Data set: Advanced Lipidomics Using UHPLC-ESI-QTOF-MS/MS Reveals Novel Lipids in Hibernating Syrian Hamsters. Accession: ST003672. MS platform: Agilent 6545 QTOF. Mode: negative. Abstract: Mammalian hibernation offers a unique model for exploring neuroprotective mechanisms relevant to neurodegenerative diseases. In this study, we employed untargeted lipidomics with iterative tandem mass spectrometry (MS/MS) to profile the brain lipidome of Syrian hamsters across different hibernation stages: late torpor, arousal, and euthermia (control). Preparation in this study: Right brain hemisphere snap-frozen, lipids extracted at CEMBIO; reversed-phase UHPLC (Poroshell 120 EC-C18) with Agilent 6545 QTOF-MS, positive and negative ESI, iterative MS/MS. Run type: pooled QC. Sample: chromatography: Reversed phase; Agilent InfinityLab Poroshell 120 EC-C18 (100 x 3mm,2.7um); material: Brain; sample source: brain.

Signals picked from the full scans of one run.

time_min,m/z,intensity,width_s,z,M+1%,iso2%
7.33,650.266,1.2e3,7,-,-,-
7.33,892.486,1.2e3,15,1,61,-
7.33,134.894,1.0e3,13,-,-,-
7.33,923.524,8.0e2,19,-,-,-
7.34,403.264,9.5e2,16,-,-,-
7.34,758.534,8.3e2,11,-,-,-
7.34,759.498,7.8e2,8,-,-,-
7.35,511.349,3.7e3,242,-,-,-
7.35,784.572,1.2e3,10,-,-,-
7.35,496.363,1.1e3,10,-,-,-
7.36,732.268,1.1e3,14,-,-,-
7.36,734.532,1.0e3,9,-,-,-
7.36,942.523,1.0e3,19,1,64,-
7.37,620.504,2.9e3,8,1,44,-
7.37,758.578,2.6e3,7,-,-,-
7.37,467.410,2.5e3,25,-,-,-
7.37,964.508,1.7e3,14,1,50,-
7.37,698.556,8.6e2,6,-,-,-
7.38,840.532,9.7e2,12,-,-,-
7.39,534.488,6.6e3,6,1,42,12
7.39,622.487,2.5e3,12,1,49,17
7.39,570.465,2.5e3,8,1,46,-
7.39,922.522,1.5e3,18,-,-,-
7.39,693.485,1.2e3,6,-,-,-
7.39,1192.585,9.8e2,8,1,59,-
7.40,1028.581,5.5e3,8,1,54,18
7.40,648.481,3.6e3,6,1,46,13
7.40,759.580,1.3e3,7,-,-,-
7.41,111.004,3.0e3,44,-,-,-
7.41,1110.583,2.0e3,8,1,70,30
7.41,512.352,1.3e3,61,-,-,-
7.41,801.467,9.7e2,6,1,50,-
7.41,1046.511,7.8e2,14,-,-,-
7.41,1572.898,1.0e3,7,1,84,40
7.41,905.453,9.8e2,8,1,62,-
7.42,572.463,1.0e3,8,-,-,-
7.43,199.170,1.0e3,10,-,-,-
7.44,771.526,1.0e3,8,-,-,-
7.45,410.279,2.5e3,45,-,-,-
7.46,860.543,2.0e3,10,-,-,-
7.46,668.524,1.2e3,7,1,60,-
7.47,770.525,1.8e3,8,-,-,-
7.48,110.007,1.4e3,25,-,-,-
7.48,845.544,8.8e2,5,-,-,-
7.49,869.599,2.2e3,7,1,55,19
7.49,744.496,1.2e3,6,1,52,-
7.49,879.535,1.0e3,7,-,-,-
7.49,1175.775,1.0e3,6,1,72,34
7.49,817.558,7.9e2,9,-,-,-
7.50,954.565,4.6e3,8,-,-,-
7.50,898.556,1.1e3,8,1,42,-
7.50,951.601,1.0e3,7,1,48,-
7.50,1054.519,8.5e2,14,-,-,-
7.51,794.534,2.6e3,7,1,72,-
7.51,1036.568,1.9e3,8,1,60,23
7.51,1118.570,1.0e3,8,1,55,-
7.51,831.437,9.4e2,8,-,-,-
7.52,890.513,4.3e3,12,1,50,-
7.52,955.569,2.7e3,7,1,30,-
7.52,972.515,1.8e3,13,-,-,-
7.52,719.544,1.6e3,9,1,45,-
7.52,727.452,8.2e2,9,-,-,-
7.53,894.540,8.3e2,7,-,-,-
7.55,840.547,1.5e3,2,-,-,-
7.56,973.519,1.2e3,13,-,-,-
7.56,127.076,9.5e2,57,-,-,-
7.57,784.549,4.1e3,8,1,53,-
7.57,973.596,1.6e3,9,1,42,-
7.57,411.277,1.1e3,35,-,-,-
7.58,848.500,9.3e2,10,-,-,-
7.59,501.415,2.7e3,7,1,41,-
7.59,469.300,2.2e3,71,-,-,-
7.59,920.540,1.9e3,7,1,55,-
7.59,698.287,9.1e2,8,-,-,-
7.59,862.593,9.1e2,6,1,58,-
7.60,972.593,2.4e3,10,-,-,-
7.60,1091.521,1.1e3,8,-,-,-
7.60,616.283,1.0e3,8,-,-,-
7.60,1054.595,9.4e2,12,1,83,-
7.60,869.507,8.9e2,8,-,-,-
7.60,885.505,7.9e2,9,-,-,-
7.61,847.492,1.8e3,8,-,-,-
7.61,820.466,1.3e3,7,1,57,57
7.61,866.492,1.1e3,8,1,52,-
7.61,966.505,9.7e2,8,1,47,50
7.61,823.548,9.4e2,8,1,66,-
7.61,908.467,8.4e2,7,1,65,-
7.61,468.303,6.6e3,56,-,-,-
7.61,1008.515,3.7e3,7,1,58,22
7.61,870.505,2.9e3,8,1,57,-
7.61,1526.020,1.6e3,5,1,84,55
7.61,638.265,1.5e3,7,1,38,-
7.61,271.227,1.1e3,41,-,-,-
7.61,556.262,1.0e3,7,1,43,-
7.61,942.505,8.6e2,9,1,69,-
7.62,1548.003,1.3e3,6,1,92,67
7.62,1034.510,8.5e2,9,1,57,-
7.63,860.485,1.3e3,9,-,-,-
7.63,884.502,1.2e3,8,-,-,-
7.64,1090.518,1.9e3,7,-,-,-
7.65,811.531,6.3e3,16,1,32,-
7.66,914.512,1.5e3,18,-,-,-
7.67,832.510,3.0e3,21,-,-,-
7.67,810.585,1.6e3,7,1,61,-
7.68,760.546,2.0e3,5,-,-,-
7.68,882.459,8.4e2,16,-,-,-
7.69,915.515,8.6e2,20,-,-,-
7.69,1544.069,7.7e2,6,1,98,60
7.70,626.535,2.2e3,6,1,34,-
7.70,833.513,1.7e3,14,-,-,-
7.70,932.573,1.2e3,6,1,58,-
7.70,925.577,9.1e2,9,-,-,-
7.71,784.593,4.3e3,8,1,45,-
7.71,866.571,2.4e3,8,-,-,-
7.71,944.559,1.2e3,10,-,-,-
7.71,724.572,1.1e3,8,1,53,-
7.71,221.154,9.9e2,19,-,-,-
7.71,1005.584,4.3e3,8,1,32,-
7.71,1168.586,1.3e3,9,1,70,-
7.71,770.500,9.0e2,5,1,67,-
7.72,881.453,1.6e3,8,-,-,-
7.72,777.467,1.0e3,9,1,60,-
7.73,1086.584,3.1e3,8,1,58,21
7.73,963.457,8.8e2,9,-,-,-
7.74,661.480,3.8e3,6,1,40,-
7.74,236.103,7.7e2,7,-,-,-
7.75,620.524,5.1e3,9,1,46,11
7.75,867.576,1.1e3,8,1,49,-
7.75,623.499,9.4e2,8,-,-,-
7.76,737.512,1.6e3,7,-,-,-
7.76,746.512,2.9e3,8,1,51,-
7.76,453.393,1.1e3,44,-,-,-
7.76,509.456,8.3e2,37,-,-,-
7.78,958.589,1.7e3,7,1,50,23
7.79,996.517,8.0e2,20,-,-,-
7.80,614.536,1.3e3,8,-,-,-
7.81,896.520,1.8e3,8,1,45,-
7.81,1116.532,1.0e3,8,1,85,-
7.81,1034.531,2.0e3,8,1,53,-
7.81,763.596,1.5e3,7,1,41,-
7.81,873.505,1.0e3,10,-,-,-
7.81,325.310,1.0e3,18,-,-,-
7.82,952.528,4.6e3,8,1,57,-
7.82,887.564,1.8e3,8,1,62,-
7.82,892.508,7.9e2,10,-,-,-
7.82,910.517,7.7e2,9,1,57,-
7.86,911.568,7.9e2,7,1,64,-
7.87,451.328,1.2e3,90,-,-,-
7.87,1112.599,8.4e2,11,1,72,-
7.89,583.512,1.0e3,7,-,-,-
7.90,733.518,1.1e3,8,-,-,-
7.90,382.376,2.5e3,31,-,-,-
7.90,857.453,1.1e3,9,-,-,-
7.91,948.593,4.5e3,10,1,60,23
7.91,868.596,3.1e3,9,-,-,-
7.91,582.509,2.5e3,7,-,-,-
7.91,981.584,2.0e3,10,1,42,-
7.91,1030.596,1.9e3,11,1,65,19
7.91,814.539,1.6e3,8,1,60,-
7.91,1063.586,9.8e2,11,-,-,-
7.93,984.516,2.9e3,9,-,-,-
7.94,802.539,1.2e3,6,1,49,-
7.94,242.176,1.0e3,9,-,-,-
7.94,847.507,9.6e2,9,-,-,-
7.94,878.511,9.4e2,11,-,-,-
7.94,698.286,8.0e2,7,-,-,-
7.95,808.554,7.8e2,10,-,-,-
7.95,899.580,4.3e3,11,1,34,-
7.95,1062.583,1.8e3,9,-,-,-
7.95,1066.518,1.6e3,10,1,58,27
7.95,638.265,1.2e3,8,1,42,-
7.95,793.555,1.1e3,7,-,-,-
7.95,858.460,8.3e2,9,1,40,-
7.96,846.504,2.1e3,8,-,-,-
7.96,985.519,1.5e3,9,1,42,-
7.96,796.467,1.1e3,8,-,-,-
7.96,393.317,9.5e2,31,-,-,-
7.96,836.486,8.6e2,11,1,56,-
7.97,769.499,1.4e3,9,-,-,-
7.97,928.508,1.0e3,8,1,50,-
7.97,690.504,9.6e2,9,-,-,-
7.98,804.554,1.8e3,8,-,-,-
7.98,823.493,1.3e3,8,-,-,-
7.99,807.553,1.4e3,8,-,-,-
7.99,760.593,9.5e2,7,1,54,-
8.00,775.598,1.9e3,8,1,58,-
8.00,556.262,8.7e2,9,-,-,-
8.00,805.556,1.1e3,10,1,39,-
8.02,916.579,1.4e3,7,1,42,-
8.05,180.939,9.4e2,73,-,-,-
8.06,667.514,1.4e3,35,-,-,-
8.08,905.607,8.5e2,8,-,-,-
8.08,265.007,7.9e2,5,-,-,-
8.09,172.956,9.5e2,6,-,-,-
8.10,778.559,4.5e3,8,1,49,-
8.10,156.942,1.2e3,56,-,-,-
8.10,984.604,1.0e3,8,1,61,-
8.10,942.586,1.1e3,8,-,-,-
8.10,178.944,9.3e2,7,-,-,-
8.11,517.297,1.3e3,43,-,-,-
8.11,145.050,7.8e2,15,-,-,-
8.13,819.573,1.8e3,9,-,-,-
8.13,582.368,1.2e3,56,-,-,-
8.14,468.281,3.7e3,23,-,-,-
8.15,954.522,1.2e3,9,-,-,-
8.15,582.278,1.1e3,9,-,-,-
8.15,1010.531,3.5e3,10,1,53,-
8.15,1092.533,2.0e3,10,-,-,-
8.15,862.502,1.0e3,8,-,-,-
8.15,758.540,9.9e2,11,-,-,-
8.15,1036.525,8.2e2,10,1,49,-
8.16,642.299,8.6e2,9,-,-,-
8.16,742.537,8.2e2,10,1,62,-
8.17,872.521,2.1e3,9,1,49,20
8.17,849.509,1.5e3,9,1,46,-
8.17,924.593,1.4e3,10,1,56,-
8.17,822.491,1.1e3,9,-,-,-
8.17,1174.536,8.5e2,10,1,66,-
8.17,724.302,8.4e2,10,-,-,-
8.18,664.281,1.6e3,11,1,37,-
8.18,796.511,1.6e3,13,1,51,-
8.18,482.428,1.2e3,26,-,-,-
8.19,842.590,5.0e3,10,1,49,18
8.19,757.538,1.7e3,9,-,-,-
8.19,1093.537,1.3e3,8,-,-,-
8.19,746.285,1.1e3,9,1,35,-
8.19,819.517,7.8e2,6,-,-,-
8.20,824.549,1.0e3,12,-,-,-
8.20,886.518,8.7e2,11,-,-,-
8.20,761.540,2.7e3,7,1,52,15
8.20,455.278,9.3e2,61,-,-,-
8.21,814.539,1.0e3,8,-,-,-
8.22,754.538,2.2e3,9,1,55,-
8.22,776.526,2.1e3,8,-,-,-
8.22,183.004,9.4e2,25,-,-,-
8.22,339.247,7.7e2,105,-,-,-
8.23,168.971,4.1e3,71,-,-,-
8.25,158.938,1.1e3,48,-,-,-
8.26,608.525,3.7e3,7,1,41,-
8.27,611.500,9.1e2,8,-,-,-
8.28,511.016,2.1e3,25,-,-,-
8.28,167.975,1.2e3,44,-,-,-
8.29,338.244,2.8e3,238,-,-,-
8.29,147.004,1.5e3,20,-,-,-
8.29,176.948,9.3e2,60,-,-,-
8.30,837.547,4.5e3,31,1,48,15
8.30,387.025,3.2e3,58,-,-,-
8.30,429.013,1.2e3,28,-,-,-
8.30,228.938,1.2e3,13,-,-,-
8.30,852.586,5.5e3,8,1,48,33
8.30,701.511,5.2e3,8,1,52,12
8.30,887.567,3.4e3,6,1,48,19
8.31,521.274,1.9e3,73,-,-,-
8.31,675.021,9.2e2,13,-,-,-
8.31,172.830,8.4e2,10,-,-,-
8.31,182.970,8.1e2,19,-,-,-
8.32,1006.008,1.1e3,30,-,-,-
8.32,170.832,8.6e2,12,-,-,-
8.34,847.557,1.5e3,6,-,-,-
8.34,593.019,1.5e3,28,-,-,-
8.34,146.967,1.1e3,11,-,-,-
8.34,116.972,9.2e2,15,-,-,-
8.34,551.012,8.1e2,13,-,-,-
8.35,347.010,2.3e3,30,-,-,-
8.35,968.594,1.2e3,11,-,-,-
8.35,143.991,1.1e3,11,-,-,-
8.36,305.022,2.3e3,30,-,-,-
8.37,352.998,8.4e2,19,-,-,-
8.38,469.026,1.9e3,57,1,17,-
8.38,822.526,1.9e3,9,1,53,-
8.38,913.580,1.8e3,7,-,-,-
8.38,303.232,8.7e2,64,-,-,-
8.38,427.017,7.8e2,20,-,-,-
8.39,142.019,8.6e2,15,-,-,-
8.40,878.601,6.6e3,8,1,56,20
8.40,788.524,2.7e3,7,1,47,-
8.40,149.978,1.9e3,68,-,-,-
8.41,860.591,3.8e3,9,1,58,22
8.41,481.425,2.9e3,33,-,-,-
8.41,997.012,1.4e3,115,-,-,-
8.41,904.527,1.0e3,11,1,56,-
8.41,157.086,8.1e2,6,-,-,-
8.42,914.583,1.1e3,7,-,-,-
8.43,768.553,5.2e3,10,1,47,-
8.44,704.273,1.4e3,9,-,-,-
8.44,742.529,1.2e3,11,-,-,-
8.44,969.609,7.9e2,6,-,-,-
8.45,846.600,1.5e3,5,1,64,-
8.45,792.552,2.5e3,8,1,56,-
8.45,868.507,1.3e3,9,1,54,-
8.45,844.597,8.4e2,14,-,-,-
8.46,622.270,2.3e3,9,1,29,-
8.46,600.288,1.7e3,9,1,27,-
8.46,936.513,1.4e3,9,-,-,-
8.46,1156.525,1.2e3,10,1,62,-
8.46,924.594,1.2e3,12,1,62,-
8.46,1494.030,1.2e3,6,1,88,50
8.47,842.590,5.0e3,11,-,-,-
8.47,992.521,4.9e3,9,1,52,20
8.47,395.313,2.8e3,39,-,-,-
8.47,1074.523,2.6e3,9,-,-,-
8.47,831.497,1.8e3,10,-,-,-
8.47,713.511,1.6e3,7,-,-,-
8.47,804.471,1.4e3,7,-,-,-
8.47,764.294,1.2e3,10,1,35,-
8.47,1516.011,1.1e3,6,1,91,-
8.47,1018.516,9.3e2,11,-,-,-
8.47,926.503,8.2e2,9,1,60,-
8.48,763.515,1.1e3,10,-,-,-
8.48,892.473,9.4e2,11,1,72,-
8.48,786.275,9.0e2,10,-,-,-
8.49,115.920,1.7e3,31,-,-,-
8.49,682.291,1.3e3,10,-,-,-
8.49,844.489,1.2e3,9,1,50,-
8.50,843.593,2.5e3,12,-,-,-
8.50,790.534,2.4e3,13,1,51,-
8.50,727.527,2.4e3,8,1,48,-
8.50,1075.527,1.9e3,8,1,30,-
8.50,443.259,1.2e3,60,-,-,-
8.50,950.510,9.3e2,10,1,58,-
8.50,787.556,3.9e3,8,1,50,16
8.50,812.543,2.1e3,22,1,70,-
8.50,540.267,1.7e3,9,-,-,-
8.50,796.548,1.1e3,8,1,49,-
8.50,948.592,1.0e3,15,1,60,38
8.50,850.497,9.8e2,8,-,-,-
8.51,776.523,5.4e3,9,1,49,13
8.51,396.315,9.7e2,12,-,-,-
8.52,866.589,4.0e3,17,1,51,-
8.53,518.293,9.8e2,16,-,-,-
8.53,394.317,9.6e2,21,-,-,-
8.54,940.528,1.7e3,15,1,59,-
8.54,519.284,1.3e3,87,-,-,-
8.54,117.018,9.9e2,23,-,-,-
8.55,751.527,2.9e3,8,1,73,-
8.55,516.300,8.0e2,19,-,-,-
8.56,858.525,3.8e3,15,1,47,18
8.56,1027.570,1.1e3,8,-,-,-
8.56,946.571,9.8e2,10,1,53,-
8.57,1022.530,8.9e2,14,-,-,-
8.59,101.966,2.0e3,88,-,-,-
8.59,945.566,1.7e3,9,-,-,-
8.59,1028.573,7.9e2,7,-,-,-
8.60,865.576,3.0e3,10,-,-,-
8.60,102.974,9.1e2,60,-,-,-
8.60,972.602,8.8e2,8,1,49,-
8.61,482.298,1.1e3,52,-,-,-
8.61,185.081,1.1e3,19,-,-,-
8.61,776.580,9.5e2,14,1,49,-
8.63,119.923,2.1e3,56,-,-,-
8.63,471.280,1.1e3,24,-,-,-
8.64,893.608,8.7e2,12,-,-,-
8.65,880.525,1.9e3,11,-,-,-
8.65,889.581,1.4e3,10,-,-,-
8.65,113.023,7.9e2,25,-,-,-
8.65,648.286,1.5e3,11,-,-,-
8.65,566.283,1.0e3,10,-,-,-
8.66,1182.540,7.9e2,11,1,62,-
8.67,1018.536,3.1e3,10,1,57,22
8.67,672.496,2.0e3,8,-,-,-
8.67,626.303,1.1e3,11,1,37,-
8.67,708.307,9.5e2,10,-,-,-
8.67,962.526,9.5e2,11,1,49,-
8.69,715.972,1.6e3,97,-,-,-
8.69,830.488,9.7e2,9,-,-,-
8.69,730.289,9.1e2,11,-,-,-
8.70,857.579,6.0e3,8,-,-,-
8.70,1100.538,1.7e3,12,1,60,-
8.70,881.527,1.0e3,11,1,44,-
8.70,790.590,7.8e2,8,-,-,-
8.70,468.281,4.3e3,23,-,-,-
8.70,101.933,2.8e3,56,-,-,-
8.70,782.566,2.0e3,8,1,36,-
8.70,857.513,1.5e3,13,-,-,-
8.70,1034.789,1.4e3,7,-,-,-
8.70,1020.774,1.4e3,7,-,-,-
8.70,839.585,1.0e3,10,-,-,-
8.70,790.310,8.4e2,14,-,-,-
8.70,976.525,7.9e2,13,-,-,-
8.71,856.533,2.9e3,11,-,-,-
8.71,967.613,1.6e3,9,-,-,-
8.71,860.605,8.0e2,7,-,-,-
8.72,884.607,6.5e3,9,1,49,-
8.72,827.601,4.1e3,7,-,-,-
8.72,874.534,3.6e3,6,1,58,26
8.72,1516.117,1.7e3,5,1,89,48
8.72,768.579,1.5e3,6,1,53,25
8.72,1054.759,8.5e2,8,1,83,-
8.72,894.520,7.8e2,12,1,64,-
8.73,788.586,4.5e3,7,1,46,-
8.73,824.585,3.2e3,9,1,47,-
8.73,470.278,2.9e3,59,-,-,-
8.73,988.591,2.5e3,8,-,-,-
8.73,822.516,1.6e3,9,-,-,-
8.73,840.557,1.4e3,8,1,37,-
8.73,814.573,1.2e3,11,-,-,-
8.73,787.585,1.1e3,7,-,-,-
8.73,862.516,1.1e3,8,-,-,-
8.73,1021.776,9.5e2,7,1,42,-
8.73,1048.805,9.3e2,6,1,70,-
